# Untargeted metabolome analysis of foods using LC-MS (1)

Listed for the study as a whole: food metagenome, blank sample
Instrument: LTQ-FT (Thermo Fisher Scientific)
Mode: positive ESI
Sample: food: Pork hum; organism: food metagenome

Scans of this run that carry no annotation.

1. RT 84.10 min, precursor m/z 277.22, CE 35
(259.24,100) (241.21,56) (235.28,39) (231.19,30) (221.10,39) (217.10,17) (213.22,12) (207.17,25) (195.00,24) (193.12,15) (185.15,13) (181.06,21) (177.09,11) (163.09,42) (149.11,79) (135.10,86) (121.06,28) (92.99,11)

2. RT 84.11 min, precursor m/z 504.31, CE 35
(486.86,3) (486.21,100) (463.07,3) (443.32,8) (415.30,3) (363.36,75) (345.41,4) (289.22,4) (265.30,3) (264.33,3) (216.08,2)

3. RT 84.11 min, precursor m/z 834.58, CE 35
(816.77,30) (816.14,13) (798.42,100) (773.77,11) (716.99,9) (716.31,28) (700.81,11) (676.48,80) (662.02,15) (529.20,15) (485.08,7)

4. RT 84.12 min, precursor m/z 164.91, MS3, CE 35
(146.93,100) (128.95,43)

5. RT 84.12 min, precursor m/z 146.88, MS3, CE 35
(128.91,98) (120.56,17) (110.90,7) (103.01,13) (101.10,6) (85.16,42) (68.94,100) (68.32,12)

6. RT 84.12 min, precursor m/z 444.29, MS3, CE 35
(290.37,100) (178.10,2)

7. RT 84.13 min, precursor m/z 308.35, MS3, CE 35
(278.47,24) (224.20,59) (184.24,58) (178.81,28) (168.04,58) (154.18,22) (150.40,51) (144.15,39) (142.21,31) (132.91,28) (119.12,35) (114.20,34) (100.05,84) (92.97,100)

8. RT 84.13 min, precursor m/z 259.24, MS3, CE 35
(241.07,100) (217.23,9) (213.22,27) (203.59,16) (199.20,56) (188.92,13) (187.34,5) (185.14,46) (173.21,9) (171.03,22) (163.14,29) (161.16,30) (147.05,17) (145.05,23) (143.03,11) (141.63,6) (121.13,28) (114.63,9)

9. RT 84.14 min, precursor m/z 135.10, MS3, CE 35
(107.08,12) (92.79,100) (80.94,35) (79.01,22)

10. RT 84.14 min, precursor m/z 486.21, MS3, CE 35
(468.52,4) (443.31,100) (415.18,7) (402.20,15) (387.46,11) (356.57,9) (332.36,10) (289.14,31) (271.06,3) (205.22,12)

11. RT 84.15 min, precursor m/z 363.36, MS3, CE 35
(345.31,62) (247.51,56) (225.35,48) (205.17,68) (191.06,18) (169.17,23) (161.18,25) (159.18,25) (130.88,24) (121.06,44) (109.12,100) (106.96,20)

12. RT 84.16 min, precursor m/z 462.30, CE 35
(444.30,100) (388.32,2) (308.38,31) (290.36,4)

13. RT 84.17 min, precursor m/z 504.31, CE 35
(486.23,100) (461.45,2) (443.31,8) (363.39,56) (332.45,3) (289.38,4)

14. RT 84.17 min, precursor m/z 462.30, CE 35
(445.33,100) (444.31,34) (389.31,2) (309.39,22) (308.50,17) (291.41,5) (290.39,2) (248.21,3)

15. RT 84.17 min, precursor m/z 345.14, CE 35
(327.21,100) (326.29,37) (313.77,10) (313.00,8) (309.38,34) (308.10,4) (284.03,3) (249.26,6) (247.08,7) (244.76,3) (215.20,4) (213.14,4) (204.04,5) (185.37,6) (183.07,11) (174.68,3) (172.14,3) (153.13,13)

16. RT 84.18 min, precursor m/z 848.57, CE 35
(830.74,100) (829.80,92) (812.66,35) (811.51,5) (804.63,54) (794.78,25) (767.52,32) (671.20,27) (644.53,7) (417.24,4) (401.57,19)

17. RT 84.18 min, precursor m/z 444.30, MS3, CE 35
(290.29,100)

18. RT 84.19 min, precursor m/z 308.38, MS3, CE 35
(290.35,100) (278.18,59) (252.43,40) (247.11,89) (226.12,10) (212.43,11) (197.80,23) (196.18,42) (170.30,20) (128.07,24) (121.23,37) (109.12,84) (99.94,25) (97.98,50) (95.10,28) (92.80,10) (90.83,18) (77.68,44)

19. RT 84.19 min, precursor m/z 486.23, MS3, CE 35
(457.36,3) (443.15,100) (359.03,4) (334.45,4) (332.37,8) (313.29,4) (297.37,4) (289.21,23) (271.20,10) (233.06,6) (203.10,4) (201.27,5) (199.00,3) (177.46,6) (144.73,2) (143.06,5) (132.90,3)

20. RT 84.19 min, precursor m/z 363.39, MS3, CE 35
(345.53,100) (335.27,47) (289.34,37) (233.16,35) (209.01,35) (201.34,62) (197.26,35) (187.19,61) (175.06,39) (171.33,28) (163.08,54) (161.15,34) (146.90,29) (144.94,43) (133.00,51) (131.06,33) (118.92,28) (108.98,52)

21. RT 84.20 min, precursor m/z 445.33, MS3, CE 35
(333.36,2) (291.52,100) (290.78,69) (179.24,7) (176.15,2) (162.17,3)

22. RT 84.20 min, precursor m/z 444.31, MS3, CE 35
(291.43,3) (290.38,100) (248.37,3) (137.00,3)

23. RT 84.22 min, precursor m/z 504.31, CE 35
(486.33,100) (443.31,10) (363.43,52) (359.24,2) (289.22,3)

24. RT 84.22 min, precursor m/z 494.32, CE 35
(477.24,3) (476.42,100) (184.05,21)

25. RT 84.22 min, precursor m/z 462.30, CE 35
(445.34,100) (444.37,72) (309.43,31) (308.36,30) (291.36,3) (290.30,3)

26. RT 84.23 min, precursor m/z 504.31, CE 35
(487.33,100) (486.48,17) (470.39,4) (444.38,7) (443.63,7) (434.39,3) (414.00,3) (364.43,64) (363.34,10) (333.49,3) (290.16,2) (271.67,2)

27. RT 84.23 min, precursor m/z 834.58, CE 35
(816.81,52) (816.17,71) (798.59,100) (796.25,9) (780.53,20) (779.45,7) (775.54,36) (736.52,9) (721.33,41) (716.64,11) (705.49,27) (693.76,23) (676.42,60) (560.58,17) (555.98,9) (534.67,6) (465.35,4) (272.47,12)

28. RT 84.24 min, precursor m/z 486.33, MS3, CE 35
(468.36,8) (443.21,100) (387.25,3) (332.44,14) (331.26,2) (321.25,2) (315.38,2) (303.19,4) (289.24,46) (276.65,2) (271.33,13) (205.20,8) (200.92,3) (193.34,3) (182.15,2) (175.12,3) (163.10,3) (154.90,3)

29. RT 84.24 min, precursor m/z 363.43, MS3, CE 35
(345.52,92) (305.37,66) (289.19,34) (271.38,100) (215.30,64) (203.26,39) (201.17,22) (190.89,49) (189.23,21) (183.11,27) (177.17,21) (167.26,26) (163.13,21) (161.18,44) (149.09,37) (147.06,23) (122.79,45) (120.89,34)

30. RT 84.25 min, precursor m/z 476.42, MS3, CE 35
(458.34,3) (417.24,100) (281.30,6) (180.93,3) (163.05,2)
